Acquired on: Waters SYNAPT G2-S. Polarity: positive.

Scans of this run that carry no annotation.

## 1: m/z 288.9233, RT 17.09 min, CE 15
<pre>
229.8758 ; intensité 999
194.8725 ; intensité 926
116.9296 ; intensité 804
210.8231 ; intensité 755
187.8798 ; intensité 682
218.8465 ; intensité 609
232.8663 ; intensité 609
128.8733 ; intensité 585
168.0840 ; intensité 585
170.9464 ; intensité 512
</pre>

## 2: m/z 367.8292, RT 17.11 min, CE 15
<pre>
228.8550 ; intensité 999
148.0667 ; intensité 814
256.8458 ; intensité 697
241.1532 ; intensité 671
312.8949 ; intensité 542
164.9188 ; intensité 514
264.8061 ; intensité 457
234.8435 ; intensité 432
232.8475 ; intensité 428
246.8337 ; intensité 400
</pre>

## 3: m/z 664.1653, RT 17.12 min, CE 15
<pre>
566.1799 ; intensité 999
566.1908 ; intensité 817
128.9552 ; intensité 769
446.7790 ; intensité 719
262.1353 ; intensité 685
184.0976 ; intensité 617
438.1500 ; intensité 617
621.6793 ; intensité 617
122.8663 ; intensité 599
467.7039 ; intensité 599
</pre>

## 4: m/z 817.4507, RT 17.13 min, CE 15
<pre>
688.6958 ; intensité 999
225.9087 ; intensité 888
632.8417 ; intensité 821
154.1360 ; intensité 799
115.0582 ; intensité 750
730.6431 ; intensité 644
743.6351 ; intensité 644
560.2402 ; intensité 621
563.3895 ; intensité 621
457.8179 ; intensité 599
</pre>

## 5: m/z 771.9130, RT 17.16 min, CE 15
<pre>
431.2440 ; intensité 999
554.7808 ; intensité 937
717.4152 ; intensité 853
559.7751 ; intensité 812
711.5502 ; intensité 749
621.6142 ; intensité 728
674.6147 ; intensité 645
254.1180 ; intensité 624
728.5366 ; intensité 583
640.7228 ; intensité 562
</pre>

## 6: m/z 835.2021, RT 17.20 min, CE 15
<pre>
355.0483 ; intensité 999
544.1456 ; intensité 947
742.6497 ; intensité 675
614.2366 ; intensité 597
445.8752 ; intensité 571
530.5883 ; intensité 532
829.2330 ; intensité 532
722.6448 ; intensité 519
281.0485 ; intensité 493
575.7255 ; intensité 441
</pre>

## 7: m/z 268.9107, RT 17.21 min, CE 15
<pre>
160.9145 ; intensité 999
133.9690 ; intensité 898
211.8816 ; intensité 728
207.0662 ; intensité 626
256.1935 ; intensité 508
127.8878 ; intensité 504
237.2236 ; intensité 372
140.1527 ; intensité 322
192.8737 ; intensité 322
195.0775 ; intensité 322
</pre>

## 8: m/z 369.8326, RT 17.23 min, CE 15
<pre>
310.1803 ; intensité 999
225.0326 ; intensité 942
352.7567 ; intensité 916
320.8958 ; intensité 888
251.8724 ; intensité 860
264.8658 ; intensité 805
281.7930 ; intensité 777
256.8069 ; intensité 721
235.0426 ; intensité 694
237.8353 ; intensité 694
</pre>

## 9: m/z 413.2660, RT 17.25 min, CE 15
<pre>
204.8347 ; intensité 999
265.8110 ; intensité 854
355.8066 ; intensité 577
283.8167 ; intensité 403
222.8452 ; intensité 333
327.8134 ; intensité 329
327.8040 ; intensité 308
156.8910 ; intensité 301
355.7610 ; intensité 295
282.8053 ; intensité 282
</pre>

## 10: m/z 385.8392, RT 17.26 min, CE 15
<pre>
256.8496 ; intensité 999
224.8376 ; intensité 806
281.8029 ; intensité 778
283.9717 ; intensité 719
252.8480 ; intensité 683
265.9412 ; intensité 683
255.8490 ; intensité 631
287.7625 ; intensité 631
279.8396 ; intensité 614
320.8508 ; intensité 543
</pre>

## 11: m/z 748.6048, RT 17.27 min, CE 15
<pre>
584.6246 ; intensité 999
612.7089 ; intensité 941
208.1458 ; intensité 845
432.8081 ; intensité 672
704.6487 ; intensité 672
663.9697 ; intensité 634
578.1427 ; intensité 557
647.5803 ; intensité 557
667.7596 ; intensité 557
527.6600 ; intensité 500
</pre>

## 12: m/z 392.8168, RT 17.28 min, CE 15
<pre>
156.8899 ; intensité 999
188.8598 ; intensité 461
203.8052 ; intensité 384
260.7956 ; intensité 325
310.7994 ; intensité 316
270.0786 ; intensité 308
203.0056 ; intensité 273
247.8221 ; intensité 273
261.8299 ; intensité 265
294.8477 ; intensité 265
</pre>

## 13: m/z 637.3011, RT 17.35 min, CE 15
<pre>
612.2366 ; intensité 999
240.8911 ; intensité 711
596.7319 ; intensité 677
197.1296 ; intensité 643
395.7333 ; intensité 508
340.7997 ; intensité 491
515.6873 ; intensité 474
449.2428 ; intensité 457
326.7704 ; intensité 423
437.7566 ; intensité 406
</pre>

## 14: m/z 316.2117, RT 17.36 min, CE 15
<pre>
237.8364 ; intensité 999
192.0837 ; intensité 825
173.8359 ; intensité 608
172.1689 ; intensité 606
230.8828 ; intensité 565
132.9012 ; intensité 559
170.8665 ; intensité 500
195.8249 ; intensité 478
259.8242 ; intensité 456
218.8781 ; intensité 434
</pre>

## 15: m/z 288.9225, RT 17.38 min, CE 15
<pre>
172.8641 ; intensité 999
229.8678 ; intensité 915
100.9327 ; intensité 567
210.8202 ; intensité 388
116.9342 ; intensité 385
113.8691 ; intensité 343
213.8733 ; intensité 343
230.9061 ; intensité 343
187.0659 ; intensité 328
228.8947 ; intensité 313
</pre>

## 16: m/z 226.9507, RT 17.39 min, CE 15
<pre>
199.7822 ; intensité 999
163.2307 ; intensité 894
216.9679 ; intensité 841
140.2498 ; intensité 789
199.0337 ; intensité 789
</pre>

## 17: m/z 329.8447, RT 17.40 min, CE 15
<pre>
288.8497 ; intensité 999
240.8763 ; intensité 719
249.8323 ; intensité 693
250.8397 ; intensité 653
216.1667 ; intensité 559
232.8306 ; intensité 559
248.8320 ; intensité 519
251.8220 ; intensité 480
216.2441 ; intensité 466
315.8353 ; intensité 426
</pre>

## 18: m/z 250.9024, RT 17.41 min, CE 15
<pre>
195.2946 ; intensité 999
133.9160 ; intensité 420
134.8942 ; intensité 377
150.9146 ; intensité 357
</pre>

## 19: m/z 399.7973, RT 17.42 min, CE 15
<pre>
265.8062 ; intensité 999
320.7573 ; intensité 918
240.8782 ; intensité 839
311.7912 ; intensité 800
335.9953 ; intensité 800
324.7933 ; intensité 761
188.8368 ; intensité 742
250.0064 ; intensité 683
258.8895 ; intensité 683
195.8839 ; intensité 664
</pre>

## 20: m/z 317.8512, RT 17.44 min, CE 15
<pre>
229.0809 ; intensité 999
218.8676 ; intensité 866
251.8459 ; intensité 843
201.8480 ; intensité 733
202.9818 ; intensité 599
241.1998 ; intensité 599
171.8449 ; intensité 511
196.8728 ; intensité 511
206.7990 ; intensité 509
172.8621 ; intensité 488
</pre>

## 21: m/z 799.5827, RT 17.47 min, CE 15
<pre>
731.6740 ; intensité 999
720.5596 ; intensité 955
619.2895 ; intensité 888
566.1685 ; intensité 821
577.7331 ; intensité 733
707.6069 ; intensité 733
105.0087 ; intensité 688
326.1810 ; intensité 688
703.2197 ; intensité 688
645.1987 ; intensité 666
</pre>

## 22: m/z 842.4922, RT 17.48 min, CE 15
<pre>
725.2745 ; intensité 999
542.8063 ; intensité 759
664.2680 ; intensité 703
621.6954 ; intensité 684
779.5522 ; intensité 666
619.7735 ; intensité 574
663.6384 ; intensité 555
503.6144 ; intensité 537
639.3773 ; intensité 537
684.5296 ; intensité 518
</pre>

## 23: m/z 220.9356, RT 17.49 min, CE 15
<pre>
181.6474 ; intensité 999
132.9227 ; intensité 933
</pre>

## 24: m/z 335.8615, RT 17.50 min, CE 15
<pre>
187.8303 ; intensité 999
207.8566 ; intensité 951
241.8481 ; intensité 785
182.7802 ; intensité 738
223.8537 ; intensité 690
299.1815 ; intensité 666
250.1526 ; intensité 642
140.9615 ; intensité 571
144.8702 ; intensité 571
225.0161 ; intensité 571
</pre>

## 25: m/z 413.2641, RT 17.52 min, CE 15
<pre>
357.8040 ; intensité 999
355.8026 ; intensité 830
413.2632 ; intensité 617
264.8045 ; intensité 552
366.7586 ; intensité 552
269.8153 ; intensité 479
204.8342 ; intensité 385
228.9409 ; intensité 385
260.7690 ; intensité 375
222.8417 ; intensité 365
</pre>

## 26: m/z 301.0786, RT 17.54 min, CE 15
<pre>
161.9779 ; intensité 999
262.1363 ; intensité 681
212.8206 ; intensité 439
185.0813 ; intensité 424
212.8951 ; intensité 303
240.8647 ; intensité 302
124.8789 ; intensité 288
136.0602 ; intensité 288
173.8960 ; intensité 288
230.8783 ; intensité 288
</pre>

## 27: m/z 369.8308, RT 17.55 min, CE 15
<pre>
265.8055 ; intensité 999
181.2002 ; intensité 892
245.7863 ; intensité 571
286.2891 ; intensité 518
230.8413 ; intensité 500
312.1917 ; intensité 500
212.2687 ; intensité 498
206.2270 ; intensité 464
240.1381 ; intensité 446
311.9716 ; intensité 428
</pre>

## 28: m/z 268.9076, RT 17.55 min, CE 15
<pre>
102.1377 ; intensité 999
150.0182 ; intensité 963
192.8691 ; intensité 963
222.9128 ; intensité 785
198.8997 ; intensité 714
204.8455 ; intensité 670
210.0677 ; intensité 642
198.9356 ; intensité 535
232.8550 ; intensité 535
</pre>

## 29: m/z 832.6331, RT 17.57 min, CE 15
<pre>
727.8616 ; intensité 999
771.5629 ; intensité 692
431.5028 ; intensité 538
499.2257 ; intensité 522
677.5504 ; intensité 507
746.5966 ; intensité 492
135.9995 ; intensité 476
756.9093 ; intensité 446
781.5722 ; intensité 446
562.7115 ; intensité 430
</pre>

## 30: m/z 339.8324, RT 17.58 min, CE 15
<pre>
276.8258 ; intensité 999
204.8329 ; intensité 856
253.2207 ; intensité 673
222.8314 ; intensité 550
167.8466 ; intensité 530
321.0562 ; intensité 449
189.8752 ; intensité 428
195.2027 ; intensité 387
263.7792 ; intensité 387
178.9081 ; intensité 367
</pre>

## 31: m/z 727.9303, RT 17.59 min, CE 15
<pre>
142.8882 ; intensité 999
666.6359 ; intensité 816
685.1537 ; intensité 795
724.5881 ; intensité 754
465.7925 ; intensité 693
662.0859 ; intensité 693
595.7236 ; intensité 673
655.6550 ; intensité 632
673.6628 ; intensité 632
675.6239 ; intensité 612
</pre>

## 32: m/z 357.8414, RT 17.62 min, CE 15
<pre>
254.8491 ; intensité 999
281.7994 ; intensité 999
201.8790 ; intensité 920
119.9106 ; intensité 842
249.8307 ; intensité 685
126.0407 ; intensité 568
140.9200 ; intensité 565
210.8460 ; intensité 450
277.8292 ; intensité 450
118.9183 ; intensité 445
</pre>

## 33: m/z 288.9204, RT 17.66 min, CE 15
<pre>
190.9346 ; intensité 999
196.8731 ; intensité 743
224.8654 ; intensité 743
158.8825 ; intensité 717
229.8765 ; intensité 640
136.0591 ; intensité 563
123.8931 ; intensité 538
116.9342 ; intensité 504
113.9077 ; intensité 449
126.8699 ; intensité 435
</pre>

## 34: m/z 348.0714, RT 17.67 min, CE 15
<pre>
204.8309 ; intensité 999
136.0629 ; intensité 890
205.8285 ; intensité 352
248.8282 ; intensité 216
222.8430 ; intensité 207
249.8341 ; intensité 207
274.8866 ; intensité 162
266.8363 ; intensité 160
187.8575 ; intensité 157
201.8070 ; intensité 157
</pre>

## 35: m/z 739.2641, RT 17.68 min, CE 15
<pre>
566.3037 ; intensité 999
586.0374 ; intensité 826
645.3096 ; intensité 788
472.7331 ; intensité 711
520.2469 ; intensité 672
558.8815 ; intensité 653
357.1458 ; intensité 577
672.3245 ; intensité 577
398.8367 ; intensité 538
328.1377 ; intensité 519
</pre>

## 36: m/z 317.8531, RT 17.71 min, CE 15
<pre>
295.8477 ; intensité 999
173.0762 ; intensité 956
170.8665 ; intensité 717
175.1468 ; intensité 717
235.8809 ; intensité 565
241.8929 ; intensité 543
256.8786 ; intensité 521
274.1650 ; intensité 500
232.8254 ; intensité 478
244.7332 ; intensité 478
</pre>

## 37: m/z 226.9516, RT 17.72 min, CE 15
<pre>
128.8971 ; intensité 999
143.2254 ; intensité 439
</pre>

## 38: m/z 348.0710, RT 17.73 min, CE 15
<pre>
204.8346 ; intensité 999
136.0630 ; intensité 320
318.8078 ; intensité 226
201.8878 ; intensité 164
284.8484 ; intensité 160
266.8323 ; intensité 153
221.8374 ; intensité 143
272.8065 ; intensité 143
205.8633 ; intensité 139
249.8315 ; intensité 132
</pre>

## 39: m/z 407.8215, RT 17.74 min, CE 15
<pre>
264.8003 ; intensité 999
295.3290 ; intensité 634
332.8938 ; intensité 548
326.8010 ; intensité 539
173.0764 ; intensité 536
275.0073 ; intensité 475
286.3113 ; intensité 475
300.8016 ; intensité 426
119.0364 ; intensité 390
144.9328 ; intensité 378
</pre>

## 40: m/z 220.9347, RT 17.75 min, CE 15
<pre>
171.1502 ; intensité 999
152.9179 ; intensité 403
</pre>

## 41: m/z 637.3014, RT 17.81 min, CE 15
<pre>
436.1374 ; intensité 999
367.8059 ; intensité 583
217.0584 ; intensité 566
534.7321 ; intensité 566
126.0564 ; intensité 516
368.1121 ; intensité 516
480.7260 ; intensité 516
483.7632 ; intensité 516
508.7215 ; intensité 500
323.0329 ; intensité 483
</pre>

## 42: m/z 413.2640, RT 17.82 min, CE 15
<pre>
265.8079 ; intensité 999
329.8058 ; intensité 893
119.1312 ; intensité 799
274.7809 ; intensité 666
204.8323 ; intensité 653
294.8313 ; intensité 586
355.7997 ; intensité 573
384.9515 ; intensité 533
283.7216 ; intensité 519
170.9874 ; intensité 506
</pre>

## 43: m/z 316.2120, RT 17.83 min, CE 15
<pre>
180.8926 ; intensité 999
271.8275 ; intensité 730
234.0931 ; intensité 500
149.9299 ; intensité 479
211.8593 ; intensité 442
172.9527 ; intensité 423
221.0864 ; intensité 423
209.8582 ; intensité 403
233.8277 ; intensité 403
276.2401 ; intensité 384
</pre>

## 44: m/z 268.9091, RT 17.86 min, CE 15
<pre>
209.8765 ; intensité 999
171.8575 ; intensité 809
175.2019 ; intensité 761
231.9569 ; intensité 761
212.9319 ; intensité 642
212.8939 ; intensité 476
135.9904 ; intensité 472
210.9319 ; intensité 333
</pre>

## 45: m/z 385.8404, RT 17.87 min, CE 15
<pre>
256.8550 ; intensité 999
281.3115 ; intensité 976
136.9324 ; intensité 564
358.7340 ; intensité 482
315.0076 ; intensité 470
254.8489 ; intensité 464
188.9980 ; intensité 458
272.9903 ; intensité 458
304.8292 ; intensité 411
168.9267 ; intensité 388
</pre>

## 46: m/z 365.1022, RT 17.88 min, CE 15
<pre>
249.8192 ; intensité 999
271.7844 ; intensité 979
203.0505 ; intensité 939
289.8366 ; intensité 839
255.3083 ; intensité 619
266.8141 ; intensité 559
153.9194 ; intensité 539
305.0926 ; intensité 539
187.1137 ; intensité 519
285.8049 ; intensité 519
</pre>

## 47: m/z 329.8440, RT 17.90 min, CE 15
<pre>
289.8392 ; intensité 999
249.8265 ; intensité 939
140.9122 ; intensité 904
311.8420 ; intensité 904
287.8555 ; intensité 818
256.9361 ; intensité 761
270.8492 ; intensité 738
286.2078 ; intensité 714
125.9868 ; intensité 690
180.1609 ; intensité 666
</pre>

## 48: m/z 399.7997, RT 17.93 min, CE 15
<pre>
265.8002 ; intensité 999
248.9776 ; intensité 826
354.7707 ; intensité 730
285.8594 ; intensité 711
217.8710 ; intensité 653
286.8390 ; intensité 615
327.1172 ; intensité 596
141.0265 ; intensité 577
266.8148 ; intensité 557
326.8563 ; intensité 500
</pre>

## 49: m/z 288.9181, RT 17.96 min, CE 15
<pre>
229.8779 ; intensité 999
172.8964 ; intensité 960
232.0722 ; intensité 783
182.8593 ; intensité 725
270.1823 ; intensité 548
172.8663 ; intensité 470
229.8644 ; intensité 450
196.8669 ; intensité 431
269.9226 ; intensité 411
188.0992 ; intensité 392
</pre>

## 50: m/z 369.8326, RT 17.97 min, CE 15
<pre>
132.0633 ; intensité 999
305.7971 ; intensité 924
256.8465 ; intensité 736
131.0483 ; intensité 701
336.8611 ; intensité 611
284.8745 ; intensité 522
281.8467 ; intensité 507
316.7921 ; intensité 447
314.9510 ; intensité 418
249.8045 ; intensité 388
</pre>

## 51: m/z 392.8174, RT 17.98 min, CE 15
<pre>
204.8079 ; intensité 999
265.8156 ; intensité 961
290.8443 ; intensité 792
213.8346 ; intensité 766
208.9068 ; intensité 698
226.8112 ; intensité 641
259.8023 ; intensité 622
286.8439 ; intensité 622
288.8982 ; intensité 622
217.0556 ; intensité 564
</pre>

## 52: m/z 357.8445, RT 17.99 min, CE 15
<pre>
255.8453 ; intensité 999
206.9052 ; intensité 793
263.2981 ; intensité 745
171.8574 ; intensité 690
140.9588 ; intensité 672
267.8425 ; intensité 672
277.9964 ; intensité 672
277.8312 ; intensité 613
212.8599 ; intensité 563
281.7850 ; intensité 545
</pre>

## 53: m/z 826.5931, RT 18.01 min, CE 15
<pre>
272.7738 ; intensité 999
600.1702 ; intensité 929
645.0046 ; intensité 806
413.2649 ; intensité 789
504.7086 ; intensité 491
783.9334 ; intensité 491
807.1454 ; intensité 473
445.9660 ; intensité 456
110.9737 ; intensité 438
565.0610 ; intensité 421
</pre>

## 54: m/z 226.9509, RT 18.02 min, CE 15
<pre>
149.9037 ; intensité 999
180.0837 ; intensité 980
112.9231 ; intensité 777
156.8887 ; intensité 426
</pre>

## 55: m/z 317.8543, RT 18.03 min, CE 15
<pre>
258.8754 ; intensité 999
242.8905 ; intensité 973
210.9069 ; intensité 736
279.8689 ; intensité 657
298.8653 ; intensité 657
176.9127 ; intensité 521
118.9234 ; intensité 500
158.9272 ; intensité 500
289.0921 ; intensité 500
192.8672 ; intensité 465
</pre>

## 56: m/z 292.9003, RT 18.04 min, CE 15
<pre>
277.7013 ; intensité 999
209.8745 ; intensité 765
207.1702 ; intensité 680
215.8622 ; intensité 680
171.8811 ; intensité 595
201.8691 ; intensité 574
180.8970 ; intensité 489
232.8497 ; intensité 468
173.8688 ; intensité 446
256.8699 ; intensité 446
</pre>

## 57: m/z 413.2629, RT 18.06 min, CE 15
<pre>
265.8121 ; intensité 999
355.7983 ; intensité 463
413.2576 ; intensité 463
357.8006 ; intensité 443
299.2825 ; intensité 423
264.8054 ; intensité 420
284.8487 ; intensité 413
355.7676 ; intensité 413
322.7913 ; intensité 382
204.8346 ; intensité 362
</pre>

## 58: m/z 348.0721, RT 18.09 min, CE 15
<pre>
204.8359 ; intensité 999
136.0627 ; intensité 546
215.9711 ; intensité 195
275.0632 ; intensité 185
204.8263 ; intensité 166
270.8188 ; intensité 161
111.8948 ; intensité 157
222.8412 ; intensité 146
249.8367 ; intensité 138
200.8379 ; intensité 123
</pre>

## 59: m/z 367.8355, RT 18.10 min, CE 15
<pre>
249.8486 ; intensité 999
236.8755 ; intensité 641
307.8664 ; intensité 597
289.8446 ; intensité 567
346.9274 ; intensité 552
252.8756 ; intensité 492
269.8400 ; intensité 492
305.8583 ; intensité 477
312.8020 ; intensité 432
296.8413 ; intensité 418
</pre>

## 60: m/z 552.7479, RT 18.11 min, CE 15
<pre>
456.6913 ; intensité 999
506.8023 ; intensité 856
440.7645 ; intensité 836
270.9828 ; intensité 816
257.8170 ; intensité 775
372.7833 ; intensité 775
444.7116 ; intensité 693
451.7195 ; intensité 673
350.8994 ; intensité 652
470.7474 ; intensité 632
</pre>

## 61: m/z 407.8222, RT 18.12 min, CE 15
<pre>
244.8217 ; intensité 999
300.8332 ; intensité 675
246.8110 ; intensité 580
303.0688 ; intensité 567
344.8139 ; intensité 567
370.7750 ; intensité 567
301.8494 ; intensité 500
371.7999 ; intensité 481
287.8130 ; intensité 472
226.9117 ; intensité 459
</pre>

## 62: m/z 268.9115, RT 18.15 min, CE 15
<pre>
209.8731 ; intensité 999
174.8507 ; intensité 977
212.8729 ; intensité 869
149.9084 ; intensité 801
160.9309 ; intensité 673
135.0057 ; intensité 669
207.8545 ; intensité 500
208.9036 ; intensité 391
252.9507 ; intensité 369
199.9778 ; intensité 348
</pre>

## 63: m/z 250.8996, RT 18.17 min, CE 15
<pre>
222.7433 ; intensité 999
195.8714 ; intensité 749
156.9965 ; intensité 678
116.9303 ; intensité 606
</pre>

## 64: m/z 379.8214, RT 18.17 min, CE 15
<pre>
227.8194 ; intensité 999
246.8130 ; intensité 648
240.8774 ; intensité 596
240.8640 ; intensité 561
271.7785 ; intensité 526
214.8715 ; intensité 508
289.8540 ; intensité 508
271.8490 ; intensité 503
190.8490 ; intensité 491
222.9293 ; intensité 491
</pre>

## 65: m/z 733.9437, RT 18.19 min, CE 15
<pre>
613.0304 ; intensité 999
553.7156 ; intensité 685
439.2582 ; intensité 607
164.9169 ; intensité 588
680.0367 ; intensité 588
701.7999 ; intensité 588
388.7841 ; intensité 529
634.0877 ; intensité 529
340.0496 ; intensité 470
602.6726 ; intensité 450
</pre>

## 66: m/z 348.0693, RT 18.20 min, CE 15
<pre>
204.8391 ; intensité 999
136.0609 ; intensité 675
204.8323 ; intensité 579
249.8363 ; intensité 406
222.8439 ; intensité 359
137.0642 ; intensité 290
266.8327 ; intensité 265
196.8055 ; intensité 253
222.8380 ; intensité 245
210.8399 ; intensité 228
</pre>

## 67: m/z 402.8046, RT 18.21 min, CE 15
<pre>
255.0132 ; intensité 999
264.8008 ; intensité 883
185.8124 ; intensité 859
137.8941 ; intensité 790
239.8778 ; intensité 720
178.9031 ; intensité 697
207.8751 ; intensité 697
269.7899 ; intensité 697
304.8021 ; intensité 674
188.8672 ; intensité 627
</pre>

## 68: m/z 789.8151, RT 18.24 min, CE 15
<pre>
472.7424 ; intensité 999
656.3214 ; intensité 924
584.7095 ; intensité 799
564.6840 ; intensité 774
629.9430 ; intensité 749
567.6715 ; intensité 674
589.7758 ; intensité 599
723.6605 ; intensité 599
349.0313 ; intensité 575
422.0917 ; intensité 575
</pre>

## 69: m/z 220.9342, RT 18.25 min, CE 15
<pre>
151.9227 ; intensité 999
</pre>

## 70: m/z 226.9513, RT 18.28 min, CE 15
<pre>
133.9125 ; intensité 999
</pre>

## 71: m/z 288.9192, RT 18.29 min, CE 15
<pre>
120.8423 ; intensité 999
211.8662 ; intensité 915
232.8282 ; intensité 849
212.8736 ; intensité 832
249.8299 ; intensité 749
254.8395 ; intensité 749
128.0075 ; intensité 599
231.8768 ; intensité 599
151.0801 ; intensité 575
218.9848 ; intensité 524
</pre>

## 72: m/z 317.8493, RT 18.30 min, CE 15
<pre>
254.3129 ; intensité 999
197.9017 ; intensité 861
272.9146 ; intensité 827
171.8621 ; intensité 758
211.8523 ; intensité 723
279.2182 ; intensité 723
254.8151 ; intensité 684
278.8600 ; intensité 655
161.1304 ; intensité 648
189.0453 ; intensité 620
</pre>

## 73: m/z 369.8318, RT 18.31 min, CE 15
<pre>
233.8662 ; intensité 999
196.8546 ; intensité 795
250.8334 ; intensité 795
251.8340 ; intensité 772
309.8332 ; intensité 704
216.9499 ; intensité 568
239.8380 ; intensité 568
280.7986 ; intensité 545
158.0438 ; intensité 522
242.7948 ; intensité 522
</pre>

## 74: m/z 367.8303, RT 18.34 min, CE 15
<pre>
247.8441 ; intensité 999
289.8378 ; intensité 963
136.0618 ; intensité 874
190.8379 ; intensité 767
353.8552 ; intensité 731
110.9577 ; intensité 714
278.8667 ; intensité 714
249.8427 ; intensité 535
245.8388 ; intensité 500
300.8520 ; intensité 500
</pre>

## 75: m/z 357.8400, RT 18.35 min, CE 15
<pre>
208.2173 ; intensité 999
206.9037 ; intensité 401
277.8318 ; intensité 328
281.8328 ; intensité 306
273.8179 ; intensité 255
271.8397 ; intensité 241
196.9070 ; intensité 219
293.8224 ; intensité 219
254.8360 ; intensité 204
212.8421 ; intensité 203
</pre>

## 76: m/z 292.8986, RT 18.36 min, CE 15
<pre>
209.8722 ; intensité 999
175.8832 ; intensité 511
121.0730 ; intensité 412
232.8229 ; intensité 377
252.8320 ; intensité 353
184.9353 ; intensité 316
209.8801 ; intensité 292
132.9021 ; intensité 292
214.8334 ; intensité 280
175.8707 ; intensité 268
</pre>

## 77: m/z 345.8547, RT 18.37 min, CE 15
<pre>
136.0610 ; intensité 999
204.8345 ; intensité 859
266.8367 ; intensité 330
249.8400 ; intensité 299
311.8377 ; intensité 299
248.8240 ; intensité 266
257.8255 ; intensité 255
213.7913 ; intensité 250
263.3171 ; intensité 245
228.8553 ; intensité 217
</pre>

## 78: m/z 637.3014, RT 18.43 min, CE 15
<pre>
468.7411 ; intensité 999
345.8452 ; intensité 555
550.6661 ; intensité 491
486.7462 ; intensité 444
516.6205 ; intensité 444
618.9200 ; intensité 428
443.8190 ; intensité 365
321.8521 ; intensité 349
395.7505 ; intensité 349
484.6631 ; intensité 349
</pre>

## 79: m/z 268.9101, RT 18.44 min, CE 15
<pre>
210.8813 ; intensité 999
171.8609 ; intensité 766
224.9179 ; intensité 666
235.1216 ; intensité 549
160.9196 ; intensité 499
190.8712 ; intensité 350
145.1046 ; intensité 316
222.9162 ; intensité 300
206.1268 ; intensité 283
209.8713 ; intensité 266
</pre>

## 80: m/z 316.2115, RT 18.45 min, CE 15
<pre>
214.8295 ; intensité 999
194.8767 ; intensité 803
140.9179 ; intensité 725
189.8651 ; intensité 588
293.1099 ; intensité 588
144.8913 ; intensité 529
204.8955 ; intensité 529
209.8569 ; intensité 509
172.8646 ; intensité 431
250.8396 ; intensité 431
</pre>

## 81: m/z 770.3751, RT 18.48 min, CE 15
<pre>
687.5231 ; intensité 999
708.6107 ; intensité 839
736.6405 ; intensité 679
540.3030 ; intensité 599
609.6224 ; intensité 579
591.7820 ; intensité 539
594.6301 ; intensité 539
643.6851 ; intensité 539
606.6549 ; intensité 519
695.0276 ; intensité 519
</pre>

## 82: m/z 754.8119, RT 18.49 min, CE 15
<pre>
640.7055 ; intensité 999
382.7802 ; intensité 913
730.7725 ; intensité 856
334.0028 ; intensité 799
418.7731 ; intensité 771
484.7111 ; intensité 771
313.9937 ; intensité 742
428.7375 ; intensité 742
618.7455 ; intensité 742
410.8257 ; intensité 657
</pre>

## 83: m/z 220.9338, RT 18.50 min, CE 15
<pre>
130.4935 ; intensité 999
</pre>

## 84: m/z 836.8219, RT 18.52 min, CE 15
<pre>
586.6893 ; intensité 999
423.3401 ; intensité 935
631.6036 ; intensité 863
545.0580 ; intensité 839
546.9164 ; intensité 743
468.6550 ; intensité 671
722.6445 ; intensité 647
727.7154 ; intensité 623
756.7982 ; intensité 623
790.6160 ; intensité 623
</pre>

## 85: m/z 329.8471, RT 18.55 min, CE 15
<pre>
271.8491 ; intensité 999
267.8461 ; intensité 684
290.8553 ; intensité 556
135.0031 ; intensité 485
140.9190 ; intensité 442
184.8874 ; intensité 442
158.9268 ; intensité 413
235.8522 ; intensité 413
244.8488 ; intensité 413
161.0805 ; intensité 399
</pre>

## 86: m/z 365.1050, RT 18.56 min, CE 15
<pre>
144.9319 ; intensité 999
187.9472 ; intensité 942
309.7983 ; intensité 754
246.8640 ; intensité 735
285.8144 ; intensité 716
271.7914 ; intensité 622
296.0446 ; intensité 547
234.8587 ; intensité 509
245.8936 ; intensité 509
266.1156 ; intensité 508
</pre>

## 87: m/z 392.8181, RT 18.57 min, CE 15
<pre>
294.8176 ; intensité 999
156.8941 ; intensité 821
258.1473 ; intensité 821
242.8013 ; intensité 710
294.3023 ; intensité 688
218.8595 ; intensité 644
306.8488 ; intensité 577
232.8972 ; intensité 533
262.8669 ; intensité 533
333.7719 ; intensité 533
</pre>

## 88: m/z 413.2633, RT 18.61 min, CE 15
<pre>
265.8082 ; intensité 999
301.8427 ; intensité 578
158.9235 ; intensité 522
340.7795 ; intensité 478
371.8006 ; intensité 467
302.1446 ; intensité 444
371.7670 ; intensité 433
264.8087 ; intensité 411
283.8117 ; intensité 411
318.8064 ; intensité 389
</pre>

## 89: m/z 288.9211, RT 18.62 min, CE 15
<pre>
132.9112 ; intensité 999
194.9611 ; intensité 754
125.8616 ; intensité 698
209.1532 ; intensité 679
199.8310 ; intensité 584
240.8714 ; intensité 528
206.9057 ; intensité 434
229.8712 ; intensité 415
204.8361 ; intensité 377
124.9198 ; intensité 358
</pre>

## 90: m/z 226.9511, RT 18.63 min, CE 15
<pre>
174.9017 ; intensité 999
</pre>

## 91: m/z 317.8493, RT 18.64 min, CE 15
<pre>
256.8828 ; intensité 999
278.8541 ; intensité 673
156.8944 ; intensité 640
298.7884 ; intensité 531
132.9025 ; intensité 500
184.8915 ; intensité 468
251.8132 ; intensité 468
188.1405 ; intensité 437
278.8600 ; intensité 435
124.9928 ; intensité 390
</pre>

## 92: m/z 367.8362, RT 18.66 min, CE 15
<pre>
202.0710 ; intensité 999
267.8069 ; intensité 999
348.8187 ; intensité 999
249.8506 ; intensité 772
250.2495 ; intensité 772
162.9442 ; intensité 704
273.8758 ; intensité 681
234.8441 ; intensité 659
244.7879 ; intensité 636
332.7859 ; intensité 590
</pre>

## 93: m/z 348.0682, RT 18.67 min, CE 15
<pre>
136.0614 ; intensité 999
204.8348 ; intensité 493
248.8292 ; intensité 242
249.8334 ; intensité 231
222.8459 ; intensité 195
205.8351 ; intensité 186
249.8420 ; intensité 154
238.8372 ; intensité 138
332.8379 ; intensité 138
207.8877 ; intensité 130
</pre>

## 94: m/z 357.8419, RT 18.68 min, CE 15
<pre>
224.9116 ; intensité 999
206.8989 ; intensité 763
162.9086 ; intensité 602
272.8569 ; intensité 566
225.9127 ; intensité 542
285.8531 ; intensité 419
162.9410 ; intensité 394
181.8656 ; intensité 394
244.8359 ; intensité 382
256.2719 ; intensité 370
</pre>

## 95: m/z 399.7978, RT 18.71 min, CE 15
<pre>
154.9814 ; intensité 999
308.2969 ; intensité 480
190.9049 ; intensité 376
304.8062 ; intensité 376
110.9784 ; intensité 350
100.0710 ; intensité 337
266.1156 ; intensité 337
355.7427 ; intensité 337
121.9911 ; intensité 311
265.7949 ; intensité 311
</pre>

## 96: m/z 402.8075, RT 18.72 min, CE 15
<pre>
226.9150 ; intensité 999
158.9322 ; intensité 749
170.9268 ; intensité 716
297.8277 ; intensité 583
320.7574 ; intensité 566
254.8443 ; intensité 500
217.0685 ; intensité 483
286.8966 ; intensité 466
206.8654 ; intensité 450
190.8750 ; intensité 383
</pre>

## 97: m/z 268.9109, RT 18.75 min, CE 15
<pre>
250.8952 ; intensité 999
210.8805 ; intensité 805
195.0826 ; intensité 721
243.9576 ; intensité 638
185.8583 ; intensité 472
208.9026 ; intensité 416
164.0775 ; intensité 389
227.8873 ; intensité 389
</pre>

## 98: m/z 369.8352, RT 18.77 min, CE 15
<pre>
214.8269 ; intensité 999
302.3144 ; intensité 836
295.8183 ; intensité 763
312.7944 ; intensité 636
350.8313 ; intensité 636
266.8078 ; intensité 618
250.8337 ; intensité 581
233.1799 ; intensité 545
301.8506 ; intensité 490
166.0079 ; intensité 469
</pre>

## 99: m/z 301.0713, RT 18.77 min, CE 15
<pre>
238.8912 ; intensité 999
209.8740 ; intensité 869
259.0008 ; intensité 710
209.8694 ; intensité 690
202.8366 ; intensité 666
166.9167 ; intensité 577
212.8773 ; intensité 577
240.8760 ; intensité 577
235.0327 ; intensité 533
144.9279 ; intensité 466
</pre>

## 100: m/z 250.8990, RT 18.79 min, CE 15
<pre>
116.9306 ; intensité 999
186.9119 ; intensité 891
193.1481 ; intensité 810
167.8715 ; intensité 756
175.7852 ; intensité 594
149.9048 ; intensité 513
206.8247 ; intensité 513
222.1436 ; intensité 432
190.8703 ; intensité 405
</pre>

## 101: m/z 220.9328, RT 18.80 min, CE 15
<pre>
112.3201 ; intensité 999
</pre>

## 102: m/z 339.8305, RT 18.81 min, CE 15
<pre>
209.8746 ; intensité 999
326.9638 ; intensité 999
302.3192 ; intensité 950
149.1918 ; intensité 755
233.8612 ; intensité 755
222.8424 ; intensité 731
286.8615 ; intensité 731
233.8376 ; intensité 707
225.8902 ; intensité 634
238.8679 ; intensité 585
</pre>

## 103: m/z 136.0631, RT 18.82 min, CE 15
<pre>
125.3542 ; intensité 999
</pre>

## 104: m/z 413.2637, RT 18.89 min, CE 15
<pre>
353.8204 ; intensité 999
122.9487 ; intensité 965
262.7583 ; intensité 880
281.7990 ; intensité 880
323.7968 ; intensité 779
204.8291 ; intensité 745
293.1786 ; intensité 745
337.7523 ; intensité 559
282.8751 ; intensité 542
265.8014 ; intensité 525
</pre>

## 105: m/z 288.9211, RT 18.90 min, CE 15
<pre>
131.0478 ; intensité 999
211.8676 ; intensité 818
151.1217 ; intensité 696
231.8923 ; intensité 696
179.8815 ; intensité 666
182.1101 ; intensité 666
228.8806 ; intensité 605
187.9007 ; intensité 597
132.9063 ; intensité 541
129.8810 ; intensité 515
</pre>

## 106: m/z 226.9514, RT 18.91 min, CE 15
<pre>
194.9306 ; intensité 999
144.9240 ; intensité 311
</pre>

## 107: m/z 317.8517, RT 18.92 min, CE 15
<pre>
200.8350 ; intensité 999
216.8303 ; intensité 920
142.0260 ; intensité 762
220.8864 ; intensité 683
212.8215 ; intensité 631
263.0580 ; intensité 605
176.8341 ; intensité 579
175.0828 ; intensité 500
234.8616 ; intensité 500
256.8137 ; intensité 500
</pre>

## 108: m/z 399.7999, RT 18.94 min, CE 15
<pre>
240.8781 ; intensité 999
322.7891 ; intensité 658
286.7885 ; intensité 632
255.8349 ; intensité 468
339.7946 ; intensité 461
217.0237 ; intensité 392
235.8306 ; intensité 392
308.7752 ; intensité 392
336.3133 ; intensité 354
342.8179 ; intensité 354
</pre>

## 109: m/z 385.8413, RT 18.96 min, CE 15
<pre>
265.8033 ; intensité 999
136.0598 ; intensité 827
356.8455 ; intensité 695
311.9755 ; intensité 550
297.8447 ; intensité 536
235.8571 ; intensité 521
157.0999 ; intensité 492
236.8301 ; intensité 492
316.7659 ; intensité 434
321.8250 ; intensité 434
</pre>

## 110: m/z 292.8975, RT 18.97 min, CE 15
<pre>
237.8755 ; intensité 999
167.0346 ; intensité 530
174.8837 ; intensité 500
227.8905 ; intensité 484
176.8832 ; intensité 409
233.8612 ; intensité 394
187.8708 ; intensité 333
204.8331 ; intensité 318
200.8309 ; intensité 303
173.0964 ; intensité 299
</pre>

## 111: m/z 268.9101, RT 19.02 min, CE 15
<pre>
233.8659 ; intensité 999
212.8792 ; intensité 899
203.8941 ; intensité 724
228.8853 ; intensité 616
228.8924 ; intensité 563
180.9228 ; intensité 475
193.8671 ; intensité 425
192.8710 ; intensité 400
</pre>

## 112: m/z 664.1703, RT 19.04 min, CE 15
<pre>
482.7695 ; intensité 999
440.7842 ; intensité 976
419.7198 ; intensité 954
437.1568 ; intensité 931
175.0571 ; intensité 863
495.4615 ; intensité 795
618.6750 ; intensité 772
335.0786 ; intensité 726
549.6191 ; intensité 726
336.7934 ; intensité 704
</pre>

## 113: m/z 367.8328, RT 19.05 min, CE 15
<pre>
209.8770 ; intensité 999
248.8280 ; intensité 948
247.8441 ; intensité 944
257.8488 ; intensité 916
204.8329 ; intensité 801
326.9630 ; intensité 744
259.9248 ; intensité 716
162.0581 ; intensité 687
256.8461 ; intensité 687
209.8716 ; intensité 661
</pre>

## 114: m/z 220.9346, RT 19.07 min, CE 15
<pre>
126.8964 ; intensité 999
143.3326 ; intensité 946
</pre>

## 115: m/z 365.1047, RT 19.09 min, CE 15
<pre>
173.8792 ; intensité 999
249.8507 ; intensité 974
249.8426 ; intensité 899
197.8505 ; intensité 749
249.8716 ; intensité 724
208.8594 ; intensité 699
119.0351 ; intensité 699
321.8340 ; intensité 674
195.8807 ; intensité 649
203.0540 ; intensité 649
</pre>

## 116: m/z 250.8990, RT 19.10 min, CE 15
<pre>
115.0572 ; intensité 999
114.8856 ; intensité 868
151.9236 ; intensité 762
214.1355 ; intensité 736
133.9109 ; intensité 702
117.1139 ; intensité 683
191.8454 ; intensité 500
218.1144 ; intensité 500
111.9622 ; intensité 394
</pre>

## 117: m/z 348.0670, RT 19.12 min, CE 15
<pre>
204.8338 ; intensité 999
311.8368 ; intensité 751
205.8336 ; intensité 424
156.8886 ; intensité 421
136.0628 ; intensité 321
195.8910 ; intensité 268
238.0542 ; intensité 261
250.8223 ; intensité 261
285.1416 ; intensité 248
265.8327 ; intensité 235
</pre>

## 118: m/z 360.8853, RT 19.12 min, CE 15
<pre>
206.8986 ; intensité 999
256.8462 ; intensité 741
257.2985 ; intensité 483
206.8168 ; intensité 459
274.8448 ; intensité 459
302.8447 ; intensité 447
152.8926 ; intensité 412
180.9152 ; intensité 400
300.8206 ; intensité 400
224.9112 ; intensité 365
</pre>
